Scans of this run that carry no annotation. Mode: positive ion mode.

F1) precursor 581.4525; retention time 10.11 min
79.0237(3)
91.0257(3)
93.0416(3)
105.0430(3)
107.0582(17)
119.0596(3)
121.0752(4)
133.0759(6)
135.0932(2)
145.0782(3)
147.0944(5)
157.0784(2)
159.0954(10)
171.0963(3)
173.1112(6)
183.0977(3)
185.1144(2)
191.1235(2)
199.1288(3)
211.1327(7)
225.1472(2)
267.1953(6)
285.2083(3)
307.1961(2)
323.1855(3)
325.2033(100)
326.2058(23)
327.2180(10)
328.2233(2)
578.4442(27)
579.4413(19)
581.4520(64)

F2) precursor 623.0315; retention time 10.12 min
262.2404(6)
287.9344(4)
289.9296(4)
290.9200(4)
331.9423(8)
351.9524(7)
353.9476(4)
393.9630(16)
413.9701(10)
415.9684(14)
455.9791(14)
457.9766(4)
475.9890(17)
477.9842(30)
523.4096(9)
540.0038(80)
541.0066(7)
558.0135(25)
621.4550(6)
623.0311(100)

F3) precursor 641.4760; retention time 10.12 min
121.0748(4)
147.0942(3)
149.1093(4)
221.0969(5)
262.2411(5)
264.2549(40)
265.2574(4)
280.2506(14)
325.2031(7)
341.2344(10)
357.2325(34)
358.2368(11)
383.2106(3)
385.2269(55)
386.2296(7)
387.2373(4)
403.2436(4)
421.2849(4)
500.4839(11)
501.4865(5)
502.4925(53)
503.4998(4)
518.4883(12)
520.5048(61)
521.5120(6)
579.4316(8)
581.4571(16)
582.4517(3)
627.5211(5)
638.4472(3)
638.4812(4)
638.5343(14)
639.4126(3)
639.4956(17)
639.5421(10)
641.4753(100)

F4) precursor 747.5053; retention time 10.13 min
135.0589(2)
135.0942(3)
149.1084(2)
184.0538(100)
185.0564(6)
205.0688(4)
233.0619(4)
251.0782(20)
252.0800(3)
269.0895(23)
270.0935(4)
325.2020(4)
369.3454(2)
383.3614(6)
463.2231(2)
575.3549(6)
581.4555(5)
603.5341(2)
635.3759(4)
684.5182(7)
685.5190(3)
687.4827(13)
688.5008(3)
689.4859(4)
744.5422(34)
745.5458(22)
747.5054(72)

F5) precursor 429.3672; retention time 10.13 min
90.9488(4)
109.0757(5)
119.0591(4)
121.0740(3)
145.0766(6)
149.0755(15)
150.0779(3)
161.0764(6)
163.0923(14)
165.0701(100)
166.0741(12)
173.1109(4)
175.0909(8)
176.0910(5)
177.0711(15)
178.0725(5)
179.0840(5)
186.1158(3)
187.1358(4)
189.1053(3)
191.0866(17)
194.0705(3)
197.1009(3)
203.0882(5)
204.0446(3)
205.1079(9)
223.0796(4)
233.1382(9)
289.2052(4)
295.1339(3)
367.1785(17)
368.1794(7)
427.1532(4)
427.2012(19)
427.2959(22)
429.3671(10)

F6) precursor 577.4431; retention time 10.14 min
107.0573(1)
157.0772(1)
159.0944(1)
161.1097(1)
165.0703(1)
231.1197(1)
237.1311(1)
295.1756(11)
296.1800(3)
321.1726(1)
323.1870(2)
325.2037(5)
327.2184(1)
535.3914(2)
536.3995(1)
575.3905(2)
577.4424(100)

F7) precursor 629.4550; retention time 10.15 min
81.0395(5)
84.9988(11)
95.0556(4)
109.0730(4)
121.0770(2)
123.0141(2)
144.0810(3)
177.1099(2)
181.0652(3)
195.1543(4)
209.1768(3)
223.0435(3)
269.1776(11)
297.1945(6)
299.0480(4)
311.2085(5)
325.2037(34)
326.2071(5)
327.2182(100)
328.2221(28)
329.2215(3)
341.2110(2)
343.2177(4)
348.1540(3)
355.0685(3)
373.2222(3)
375.2229(3)
567.4461(5)
570.4852(2)
571.4357(2)
626.4545(9)
626.5369(71)
627.3496(2)
627.4547(21)
627.5411(35)
629.4634(20)

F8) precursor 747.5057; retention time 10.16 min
147.0951(3)
161.1107(4)
175.1281(2)
184.0536(100)
185.0553(8)
205.0698(4)
233.0647(5)
251.0774(23)
252.0779(4)
269.0878(9)
308.1395(5)
353.2943(3)
361.2660(3)
383.3594(5)
384.3638(2)
460.2589(4)
463.2240(3)
572.3854(6)
575.3524(3)
576.5005(16)
577.4985(8)
578.5103(4)
579.4296(3)
581.4507(2)
583.4319(5)
632.4083(5)
633.4167(3)
635.3802(3)
684.5207(7)
685.5213(3)
687.4832(7)
689.4940(4)
744.0499(4)
744.5421(61)
745.5477(41)
747.5043(57)

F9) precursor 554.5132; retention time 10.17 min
81.0410(4)
95.0206(3)
95.0565(5)
97.0721(3)
109.0751(10)
119.0607(4)
123.0913(4)
133.0785(3)
135.0934(3)
145.0766(3)
217.1785(5)
235.1912(5)
252.2178(35)
253.2222(5)
254.2686(4)
264.2561(7)
266.2709(13)
267.2745(4)
282.2655(4)
284.2831(29)
285.2841(8)
294.2292(6)
296.3226(4)
299.0467(3)
302.2922(3)
488.4796(4)
489.4841(3)
500.4789(6)
518.4893(61)
519.4936(24)
520.4924(3)
536.5011(100)
537.5047(40)
538.5099(12)
551.6268(10)
552.6129(6)

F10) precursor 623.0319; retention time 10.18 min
84.9981(6)
289.9312(4)
290.9142(5)
329.9503(5)
331.9444(9)
351.9529(6)
353.9492(6)
393.9622(19)
395.9601(5)
413.9699(11)
415.9639(13)
455.9825(14)
457.9777(4)
475.9878(17)
477.9869(31)
478.9879(4)
540.0025(82)
541.0065(11)
558.0150(23)
620.4338(4)
620.4672(5)
621.4416(8)
623.0311(100)

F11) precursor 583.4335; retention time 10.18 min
95.0558(3)
105.0436(3)
109.0744(3)
131.0604(3)
145.0776(3)
157.0783(2)
171.0985(3)
175.1270(2)
185.1138(2)
211.1308(3)
307.1913(4)
323.1370(2)
323.1887(2)
325.2036(100)
326.2060(27)
327.2173(7)
328.2223(3)
329.1946(2)
580.4420(40)
580.6409(5)
581.2855(3)
581.3193(3)
581.4522(88)
581.6481(2)
583.4288(31)

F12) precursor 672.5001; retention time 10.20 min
218.1355(2)
352.2516(19)
353.2576(5)
416.2526(100)
417.2565(26)
418.2549(6)
669.5071(3)
669.5865(2)
670.5016(2)
670.5474(2)
672.4963(8)

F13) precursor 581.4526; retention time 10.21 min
93.0427(2)
107.0611(2)
109.0774(3)
119.0594(3)
133.0780(3)
135.0921(3)
159.0949(3)
161.1144(2)
187.1259(2)
199.1280(2)
225.0598(4)
262.2398(3)
269.1746(3)
275.1814(6)
307.1919(7)
323.1854(9)
325.2033(100)
326.2064(22)
327.2197(50)
328.2221(14)
578.4318(11)
578.5844(3)
578.6559(2)
579.4375(94)
581.4520(95)

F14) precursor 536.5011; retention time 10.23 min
94.0368(3)
250.2385(8)
251.2417(2)
256.2504(5)
262.2392(100)
263.2425(21)
264.2470(2)
280.2516(18)
281.2529(3)
518.4893(3)

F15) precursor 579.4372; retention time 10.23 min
147.0941(3)
159.0979(3)
225.0639(2)
262.2410(8)
269.1723(12)
275.1829(13)
282.2726(3)
321.1696(9)
323.1849(5)
325.2023(20)
327.2200(100)
328.2227(24)
576.3784(3)
576.4606(2)
576.4995(4)
577.2990(2)
577.4239(75)
579.4363(67)

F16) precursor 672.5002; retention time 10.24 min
352.2511(32)
353.2576(8)
416.2524(100)
417.2563(36)
418.2525(9)
608.5021(8)
609.5031(4)
613.4774(9)
669.4633(2)
669.5179(3)
669.5829(4)
670.5554(3)
672.5001(42)

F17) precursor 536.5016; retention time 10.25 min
94.0372(3)
250.2386(8)
256.2494(3)
262.2393(100)
263.2430(20)
280.2506(18)
281.2539(4)
518.4910(2)

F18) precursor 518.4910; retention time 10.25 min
85.0711(2)
94.0362(3)
105.0439(2)
133.0757(2)
250.2412(4)
251.2424(2)
256.2505(4)
262.2391(100)
263.2414(22)
264.2436(3)
280.2520(13)
281.2530(6)
500.4796(3)
515.3466(5)
516.4144(3)
518.4908(4)

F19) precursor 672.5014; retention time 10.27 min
121.0771(3)
149.1098(4)
218.1342(10)
325.2078(2)
352.2525(31)
353.2557(10)
354.2629(3)
357.1971(2)
357.2271(4)
416.2539(100)
417.2553(32)
418.2541(7)
419.2523(3)
608.4995(16)
609.5046(12)
610.5131(2)
613.4775(29)
614.4860(10)
615.4777(3)
669.5146(6)
670.5002(3)
670.5723(7)
672.5004(77)

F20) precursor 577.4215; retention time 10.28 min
321.1721(11)
322.1757(3)
323.1873(2)
339.1826(2)
340.1881(1)
575.4309(1)
577.4211(100)

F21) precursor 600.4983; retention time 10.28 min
107.0591(16)
119.0590(15)
121.0753(33)
131.0618(18)
133.0759(16)
145.0782(34)
147.0935(18)
157.0794(30)
159.0962(37)
161.1116(26)
171.0953(16)
173.1135(27)
177.0722(26)
183.0968(15)
185.1138(18)
187.1277(18)
189.0748(14)
191.0889(21)
197.1142(14)
205.1054(17)
217.1059(26)
219.1211(15)
225.1113(22)
225.1477(40)
243.1234(28)
253.1795(59)
254.1849(13)
281.1772(82)
282.1792(24)
299.1885(100)
300.1896(27)
341.2000(26)
343.2148(30)
597.4496(51)
598.4838(33)
600.4913(25)

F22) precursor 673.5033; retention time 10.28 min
149.1102(2)
218.1357(10)
253.0965(2)
284.1848(5)
352.2531(55)
353.2563(16)
354.2699(5)
355.2126(2)
369.2321(2)
370.2679(2)
401.2201(3)
416.2528(100)
417.2564(27)
418.2561(11)
608.5023(40)
609.5045(18)
610.5105(7)
613.4829(6)
614.5021(4)
615.4995(3)
670.4614(4)
670.5483(3)
671.4957(8)
671.5490(6)
673.5034(90)

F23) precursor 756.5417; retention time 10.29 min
83.0552(4)
95.0579(2)
119.0588(4)
129.9770(4)
135.0925(3)
145.0794(3)
147.9906(2)
149.1104(3)
184.0536(11)
229.1803(4)
274.1314(4)
292.1424(2)
311.2588(5)
320.1376(10)
361.2675(10)
362.2704(6)
371.2510(3)
381.3430(3)
383.3595(5)
393.2853(2)
472.2654(3)
584.3928(6)
585.3961(3)
591.4387(4)
644.4137(7)
645.4214(3)
667.4908(3)
689.4959(5)
696.5250(14)
697.4771(2)
697.5255(8)
753.5474(12)
753.6298(3)
754.5740(4)
754.6186(4)
756.5418(100)

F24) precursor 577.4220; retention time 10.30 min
196.0752(1)
321.1725(13)
322.1750(4)
323.1850(2)
339.1830(4)
340.1840(1)
575.4233(1)
575.4677(1)
577.4213(100)

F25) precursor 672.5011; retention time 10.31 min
123.0896(2)
149.1077(2)
218.1351(5)
219.1363(2)
352.2529(39)
353.2568(13)
354.2660(2)
355.2197(2)
355.2704(2)
381.3447(3)
415.2380(2)
416.2530(89)
417.2560(18)
418.2523(5)
530.5248(2)
544.4957(2)
608.4996(27)
609.5048(15)
610.5062(5)
611.4513(2)
613.4725(3)
614.5154(3)
629.3724(3)
669.3485(2)
669.4516(5)
669.5271(6)
669.5807(3)
670.3885(2)
670.4605(3)
670.5109(7)
670.5374(7)
672.4979(100)

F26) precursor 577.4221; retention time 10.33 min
95.0597(2)
109.0742(2)
119.0595(2)
133.0803(2)
137.0327(1)
139.0495(1)
149.0760(2)
157.0810(2)
159.1045(1)
171.1005(2)
183.1009(2)
193.1003(1)
196.0755(7)
251.1065(2)
253.1712(1)
273.1739(1)
291.1143(1)
295.1552(2)
301.2133(1)
321.1727(14)
322.1924(4)
323.1870(7)
324.3665(1)
325.2058(7)
327.2180(5)
333.1889(1)
335.1385(1)
339.1843(5)
351.1716(1)
463.2998(2)
544.5352(1)
574.4128(2)
574.4506(2)
574.5009(2)
575.4277(16)
577.4218(100)

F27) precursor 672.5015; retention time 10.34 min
135.0935(4)
147.0949(5)
149.1107(4)
161.1102(7)
163.1276(7)
255.1989(8)
297.2468(7)
333.1932(5)
352.2525(17)
353.2567(4)
381.3417(4)
382.3456(4)
399.2045(5)
416.2533(53)
417.2549(17)
418.2513(7)
419.2897(4)
420.2802(4)
548.5416(4)
558.3740(20)
559.3760(5)
608.4951(12)
609.4896(4)
610.5091(4)
611.4714(6)
612.4622(5)
614.4680(4)
615.4622(5)
615.4927(5)
629.3724(29)
630.3681(14)
631.3795(4)
669.5052(11)
669.5748(9)
670.5040(100)
672.5032(60)

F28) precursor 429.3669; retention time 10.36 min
109.0737(3)
119.0597(3)
121.0761(4)
123.0550(3)
123.0932(3)
137.0744(7)
137.1086(4)
145.0793(4)
149.0733(21)
158.9407(5)
159.0972(3)
161.0734(3)
163.0920(21)
164.0610(13)
165.0700(100)
166.0737(9)
175.0913(3)
176.0664(6)
177.0706(20)
177.1076(4)
187.0897(7)
191.0889(22)
192.0964(4)
201.1092(4)
203.1263(3)
205.1042(23)
205.1381(3)
206.1096(8)
219.1181(7)
233.1358(4)
247.1559(4)
247.1899(3)
367.1815(16)
427.2024(15)
427.3041(12)
429.3657(17)

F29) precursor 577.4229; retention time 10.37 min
321.1725(23)
322.1771(4)
323.1881(4)
325.2060(3)
339.1833(2)
351.1721(3)
463.2969(20)
464.3037(8)
575.4265(100)
577.4234(24)

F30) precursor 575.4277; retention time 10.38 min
77.0060(1)
95.0591(2)
105.0427(1)
107.0612(1)
121.0387(1)
121.0754(1)
123.0167(1)
164.1027(1)
166.1097(1)
175.1274(1)
177.0647(1)
179.0491(1)
191.0115(1)
196.0741(1)
203.1584(1)
208.0893(1)
317.1913(1)
317.2386(1)
321.1217(1)
321.1708(25)
322.1773(4)
323.1833(2)
324.1841(1)
333.1551(1)
339.1803(3)
351.1677(3)
352.1728(1)
385.3224(1)
463.2980(26)
464.3012(6)
572.4729(1)
572.5099(1)
573.3659(1)
573.4454(6)
573.5055(2)
575.4259(100)

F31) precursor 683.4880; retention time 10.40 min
137.0369(1)
147.0959(1)
165.0312(1)
183.0446(1)
237.1054(1)
237.2043(1)
279.2218(1)
285.1727(2)
339.2220(7)
340.2220(1)
367.2168(13)
368.2215(5)
383.2475(7)
384.2498(1)
399.2440(18)
400.2455(5)
421.2849(5)
425.2678(1)
427.2397(35)
428.2429(12)
429.2451(2)
445.2509(3)
485.3578(1)
623.4641(9)
624.4721(5)
625.4636(1)
626.4859(1)
680.4902(1)
680.5334(1)
680.5842(4)
681.5133(3)
681.5882(1)
683.4867(100)

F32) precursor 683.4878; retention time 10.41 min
137.0339(1)
165.0331(1)
323.2252(3)
339.2206(7)
340.2253(2)
367.2170(18)
368.2195(5)
383.2494(11)
384.2512(2)
385.2310(2)
399.2426(30)
400.2484(8)
401.2497(1)
421.2867(8)
422.2899(1)
427.2397(51)
428.2442(12)
429.2471(2)
445.2523(4)
446.2497(1)
517.3812(1)
623.4634(8)
624.4653(4)
680.5889(1)
681.4537(1)
681.5104(3)
681.5759(2)
683.4872(100)

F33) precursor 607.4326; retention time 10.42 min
107.0556(2)
109.0730(1)
133.0784(1)
135.0943(2)
147.0959(2)
151.0526(1)
157.0787(3)
159.0967(3)
161.0752(2)
259.1522(1)
282.2626(2)
296.2798(1)
296.3192(4)
309.3127(1)
310.3068(2)
324.3558(1)
327.2179(1)
341.1985(4)
351.1846(24)
352.1883(7)
352.3871(2)
353.1651(1)
353.1992(5)
355.1982(1)
437.1918(2)
489.3074(2)
590.6641(1)
591.6467(1)
592.6010(1)
604.4025(1)
604.4805(3)
604.5294(2)
605.3272(2)
605.4000(2)
605.4806(4)
607.4312(100)

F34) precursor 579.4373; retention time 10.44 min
64.9491(1)
93.0393(1)
95.0570(2)
121.0758(1)
123.0950(1)
133.0746(1)
135.0910(1)
137.0361(1)
143.0652(1)
161.1130(1)
193.1070(1)
209.0603(1)
262.2375(1)
300.3136(1)
305.1578(1)
320.2460(9)
321.1719(2)
321.2464(1)
322.1744(1)
323.1884(4)
324.2109(1)
324.3494(1)
325.2043(8)
326.2113(2)
327.1819(2)
327.2181(3)
339.1806(1)
521.3181(1)
535.4477(1)
575.3930(1)
576.4280(5)
576.4934(12)
577.2800(1)
577.4220(28)
577.4939(8)
579.4371(100)

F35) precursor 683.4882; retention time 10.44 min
85.0705(4)
95.0581(4)
121.0765(4)
137.0341(4)
151.1204(3)
159.0959(4)
207.1520(3)
237.2027(6)
317.1586(4)
327.1243(4)
327.2197(7)
339.2230(7)
359.1403(3)
367.2159(19)
367.2701(4)
379.2792(3)
383.2501(11)
399.2468(19)
400.2485(5)
425.2190(4)
427.2386(33)
428.2489(5)
429.2465(6)
513.4240(4)
517.3836(7)
551.3229(4)
623.4727(12)
624.4790(8)
625.4790(4)
680.4688(6)
680.5301(10)
680.5824(13)
681.2856(6)
681.5110(31)
681.5794(14)
683.4910(100)

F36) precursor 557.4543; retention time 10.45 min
95.0578(16)
105.0421(17)
107.0583(18)
109.0753(14)
121.0750(25)
131.0619(20)
133.0771(21)
145.0779(43)
147.0937(32)
149.0731(16)
157.0796(26)
159.0936(29)
161.0745(19)
169.0800(31)
171.0947(25)
173.1122(19)
175.1285(18)
183.0962(16)
185.1132(29)
187.1290(31)
195.0976(19)
197.1135(25)
199.1300(21)
209.1142(29)
211.1309(16)
213.1449(16)
223.1315(30)
225.1476(29)
255.1969(18)
265.1817(36)
266.2703(51)
283.1936(31)
284.2821(58)
301.2054(18)
538.5160(100)
539.5212(34)

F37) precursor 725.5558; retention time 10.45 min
149.1114(1)
175.1299(1)
321.3066(1)
347.2088(1)
383.3588(1)
422.3041(1)
439.1943(1)
441.2898(1)
469.3095(38)
470.3152(7)
471.3090(2)
495.2603(2)
551.3339(2)
552.3300(2)
579.4288(1)
593.5104(1)
607.3937(2)
662.5411(1)
685.4325(3)
686.4413(1)
722.5831(2)
723.4067(1)
723.5565(3)
725.5558(100)

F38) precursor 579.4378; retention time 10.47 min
93.0416(1)
121.0760(1)
247.1163(1)
262.2379(1)
307.1851(1)
321.1771(1)
322.1738(1)
323.1879(5)
324.1902(1)
325.2023(1)
327.2178(1)
339.1790(1)
341.1992(1)
576.4121(5)
577.4191(10)
579.4368(100)

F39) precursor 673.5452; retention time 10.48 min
84.9996(1)
107.0562(1)
109.0746(1)
133.0768(1)
135.0947(1)
145.0775(1)
147.0937(2)
149.1102(2)
150.1147(1)
159.0971(1)
161.1126(3)
163.1292(1)
175.1287(2)
197.0643(1)
201.1502(1)
203.1616(1)
215.1641(1)
229.1798(1)
237.1316(1)
297.2478(1)
375.2411(4)
381.3412(4)
382.3476(1)
383.3566(1)
417.3045(6)
418.2713(4)
419.2808(1)
563.3558(2)
610.5181(4)
611.5169(2)
645.5433(2)
670.5088(1)
670.5598(3)
671.5145(2)
671.5642(3)
673.5389(100)

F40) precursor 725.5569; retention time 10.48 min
107.0578(1)
109.0752(2)
119.0587(1)
121.0776(2)
135.0913(2)
147.0962(2)
149.1089(2)
153.0281(2)
161.1081(2)
184.0527(2)
240.1276(7)
282.1781(1)
287.2269(2)
296.1924(2)
305.1649(2)
317.1550(1)
337.2561(2)
359.3066(2)
364.2596(3)
365.2610(2)
441.2896(5)
469.3075(41)
470.3150(11)
471.3073(2)
495.2643(3)
551.3321(3)
605.4238(1)
662.5517(1)
663.5640(1)
685.4416(1)
722.5634(4)
722.6174(2)
723.4568(2)
723.5598(6)
723.6178(2)
725.5556(100)

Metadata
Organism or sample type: Sarcophyton glaucum
MS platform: maXis
Material: soft coral crude extract
Method: C18 reverse phase, ESI positive, maXis
Strain: S. glaucum clade D
Setting: Turtle Cove
Latitude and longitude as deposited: 7.08 N, 134.26 E
Extract: dichloromethane-methanol (1:1)
Title: Sarcophyton coral samples from Palau
